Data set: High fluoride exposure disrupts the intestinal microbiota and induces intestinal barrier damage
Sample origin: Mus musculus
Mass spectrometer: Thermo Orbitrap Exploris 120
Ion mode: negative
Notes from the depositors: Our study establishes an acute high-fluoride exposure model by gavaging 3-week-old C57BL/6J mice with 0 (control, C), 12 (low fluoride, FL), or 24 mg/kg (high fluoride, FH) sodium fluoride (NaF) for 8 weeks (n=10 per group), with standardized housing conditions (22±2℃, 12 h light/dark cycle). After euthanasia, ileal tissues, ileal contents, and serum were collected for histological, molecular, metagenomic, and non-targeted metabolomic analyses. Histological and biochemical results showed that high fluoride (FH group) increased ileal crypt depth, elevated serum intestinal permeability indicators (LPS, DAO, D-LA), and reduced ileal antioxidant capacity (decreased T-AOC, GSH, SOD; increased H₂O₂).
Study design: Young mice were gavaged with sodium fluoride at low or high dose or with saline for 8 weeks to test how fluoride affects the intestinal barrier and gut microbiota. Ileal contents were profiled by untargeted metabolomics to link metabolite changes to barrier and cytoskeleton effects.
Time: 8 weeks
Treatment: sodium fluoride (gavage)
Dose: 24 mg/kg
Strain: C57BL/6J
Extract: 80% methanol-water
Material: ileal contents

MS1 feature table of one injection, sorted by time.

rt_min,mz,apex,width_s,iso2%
7.01,455.2460,1.8e6,8,8
7.01,405.1729,6.9e5,3,-
7.02,100.9295,7.9e5,4,-
7.02,102.9376,5.6e5,3,-
7.02,423.3082,5.6e5,9,-
7.03,200.8585,2.6e6,20,-
7.03,357.3271,4.7e5,8,-
7.03,402.3004,1.0e6,3,-
7.05,100.9297,4.8e5,2,-
7.05,639.4943,5.2e5,15,-
7.07,688.4449,1.2e6,10,-
7.07,395.3521,5.8e5,12,-
7.07,335.9115,3.7e5,16,-
7.07,102.9376,5.2e5,4,-
7.08,616.5149,2.7e6,10,12
7.08,379.3208,8.3e5,5,-
7.08,100.9288,5.3e5,4,-
7.08,407.2465,2.0e6,5,8
7.08,606.4852,1.1e6,10,-
7.08,706.4108,7.5e5,10,-
7.08,716.4400,6.8e5,8,-
7.08,689.4476,5.9e5,10,-
7.09,453.2522,4.4e5,6,-
7.09,100.9298,4.5e5,2,-
7.10,608.4852,4.1e5,11,-
7.12,112.9854,2.5e6,66,-
7.12,102.9376,4.8e5,7,-
7.15,100.9290,6.2e5,3,-
7.16,481.2621,2.7e6,8,-
7.16,449.3238,7.6e5,9,-
7.17,417.3130,4.0e5,7,-
7.17,428.3162,1.9e6,3,6
7.17,528.2414,4.4e5,3,-
7.18,377.2720,4.4e5,5,-
7.19,144.9157,3.6e5,6,-
7.19,100.9291,5.0e5,3,-
7.21,399.1835,6.4e5,4,-
7.22,184.9156,4.1e5,13,-
7.22,523.2698,4.2e5,10,-
7.24,431.1885,7.1e5,3,-
7.24,284.8406,5.6e5,14,-
7.26,696.4059,4.4e5,4,-
7.26,313.8357,8.0e5,24,-
7.27,102.9376,7.3e5,3,-
7.27,310.8410,4.3e5,21,-
7.28,809.4829,6.4e5,6,-
7.28,316.9473,4.4e5,4,-
7.28,623.4994,2.4e6,5,-
7.28,451.3396,2.0e6,13,-
7.28,446.3480,6.3e5,4,-
7.28,394.3317,5.7e5,4,-
7.28,100.9390,4.9e5,6,-
7.28,534.2944,3.6e5,7,-
7.29,128.9283,1.7e6,6,-
7.29,99.9257,1.3e6,6,-
7.29,113.9261,8.0e5,6,-
7.29,529.3151,4.5e5,4,-
7.29,571.4072,4.1e5,3,-
7.29,293.1755,3.6e5,3,-
7.29,572.4806,1.9e6,4,30
7.29,100.9298,1.4e6,3,-
7.29,100.9378,1.3e6,6,-
7.29,439.2511,1.1e6,7,-
7.29,832.6224,9.0e5,3,48
7.29,84.9385,8.0e5,5,-
7.29,728.6393,7.1e5,3,-
7.29,248.9600,6.9e5,4,-
7.29,584.5231,6.0e5,3,-
7.29,519.3270,5.1e5,7,-
7.29,195.9972,4.7e5,13,-
7.29,409.2245,4.6e5,2,-
7.29,690.5249,4.6e5,3,-
7.29,327.2900,4.3e5,3,-
7.29,549.4154,3.6e5,3,-
7.30,452.2774,3.2e6,10,-
7.30,419.3288,2.5e6,4,34
7.30,476.2773,1.6e6,5,-
7.30,890.6917,1.5e6,5,-
7.30,916.6680,1.1e6,3,28
7.30,187.0469,9.0e5,4,-
7.30,767.7120,7.9e5,3,-
7.30,215.0325,7.2e5,3,-
7.30,661.4674,7.2e5,4,-
7.30,100.9276,7.0e5,4,-
7.30,700.6080,6.3e5,3,-
7.30,718.6105,5.0e5,4,-
7.30,746.5777,4.9e5,4,-
7.30,726.6245,4.8e5,3,-
7.30,100.9593,4.7e5,4,-
7.30,602.4821,4.6e5,3,-
7.30,507.2721,4.6e5,11,-
7.30,468.3036,4.3e5,6,-
7.30,602.4453,4.3e5,4,-
7.30,528.3192,4.1e5,4,-
7.30,944.8633,1.3e6,3,25
7.30,442.1655,1.2e6,4,-
7.30,100.9289,1.2e6,4,-
7.30,588.4660,1.0e6,4,-
7.30,230.0526,9.4e5,4,-
7.30,187.9415,9.0e5,4,-
7.30,481.3523,7.0e5,3,-
7.30,481.2831,5.5e5,4,-
7.30,328.9032,5.3e5,6,-
7.30,521.4931,5.2e5,6,-
7.30,495.3138,3.9e5,4,-
7.30,144.0413,3.8e5,4,-
7.30,737.5217,3.6e5,7,-
7.31,118.9267,2.8e6,4,-
7.31,165.0190,1.5e6,4,-
7.31,635.4157,1.3e6,3,-
7.31,102.9376,1.2e6,2,-
7.31,689.5212,1.1e6,3,-
7.31,533.2917,9.4e5,14,-
7.31,419.2559,9.4e5,28,-
7.31,466.2764,6.9e5,4,-
7.31,416.0737,5.8e5,4,-
7.31,690.5800,5.3e5,3,-
7.31,662.4713,5.0e5,3,34
7.31,255.2325,4.8e5,6,-
7.31,574.4509,4.1e5,3,-
7.31,100.9405,4.0e5,4,-
7.31,417.3133,3.8e5,3,-
7.31,83.9311,3.6e5,6,-
7.31,594.3947,1.6e6,4,17
7.31,524.2783,7.7e5,4,-
7.31,133.9234,5.2e5,6,-
7.31,474.2850,4.8e5,5,-
7.31,194.9055,4.8e5,5,-
7.31,477.2810,4.7e5,4,-
7.31,477.3039,4.0e5,5,-
7.31,650.4575,3.8e5,4,-
7.31,221.9026,3.6e5,5,-
7.32,100.9070,4.5e5,4,-
7.32,545.2929,4.3e5,5,-
7.32,860.6840,3.8e5,2,-
7.32,100.9369,1.3e6,6,68
7.32,599.4782,1.1e6,4,-
7.32,232.9309,7.6e5,4,-
7.32,118.9325,7.2e5,4,-
7.32,637.4306,7.1e5,4,-
7.32,738.5073,3.8e5,4,-
7.32,443.1679,3.7e5,4,-
7.33,374.1312,3.0e6,4,32
7.33,624.5011,1.0e6,5,-
7.33,144.9168,7.9e5,3,-
7.33,453.2820,7.1e5,10,-
7.33,144.9307,7.1e5,3,-
7.33,418.0705,5.5e5,4,-
7.33,552.2027,3.9e5,4,-
7.33,639.4944,4.3e5,7,-
7.33,885.5486,3.9e5,5,-
7.33,778.5260,3.7e5,9,-
7.34,379.1571,1.7e6,1,-
7.34,429.1943,3.7e5,1,-
7.34,607.4208,2.2e6,4,9
7.34,100.9293,1.1e6,3,-
7.34,102.9376,7.3e5,2,-
7.35,257.8559,7.1e5,3,-
7.35,597.3922,5.6e5,4,-
7.35,84.9385,4.6e5,2,-
7.35,217.8535,4.7e5,4,-
7.37,262.9112,4.2e5,4,-
7.37,531.2828,3.6e5,7,-
7.37,260.9158,9.8e5,4,-
7.37,403.1626,7.2e5,3,42
7.38,292.8530,5.9e5,6,-
7.38,408.8460,1.1e6,3,83
7.38,136.8945,4.7e5,3,-
7.39,332.8258,1.2e6,3,-
7.39,551.0935,1.2e6,3,72
7.39,440.7820,8.0e5,5,-
7.39,701.0197,5.7e5,2,52
7.39,558.7723,5.5e5,2,-
7.39,699.0236,5.2e5,2,-
7.39,130.9393,4.7e5,2,-
7.39,556.7770,4.6e5,3,-
7.39,275.9403,4.4e5,3,-
7.39,357.8488,4.3e5,3,-
7.39,330.8300,1.3e6,3,-
7.39,296.8691,7.5e5,2,-
7.39,334.8220,6.1e5,3,-
7.39,442.7794,5.2e5,3,42
7.39,359.8439,3.7e5,4,-
7.40,638.7152,2.2e6,2,77
7.40,366.7835,1.6e6,3,77
7.40,636.7192,1.5e6,2,-
7.40,494.7779,1.2e6,2,32
7.40,196.9215,6.4e5,3,-
7.40,642.7081,6.4e5,2,44
7.40,480.7561,5.9e5,3,-
7.40,90.9334,5.3e5,3,-
7.40,298.8645,5.1e5,3,-
7.40,150.9161,4.5e5,3,-
7.40,478.7601,4.4e5,3,-
7.40,610.7204,4.2e5,2,-
7.40,312.8646,4.0e5,2,-
7.40,102.9334,3.0e6,3,-
7.40,148.9387,1.5e6,3,-
7.40,104.9288,1.2e6,3,-
7.40,150.9342,6.5e5,3,-
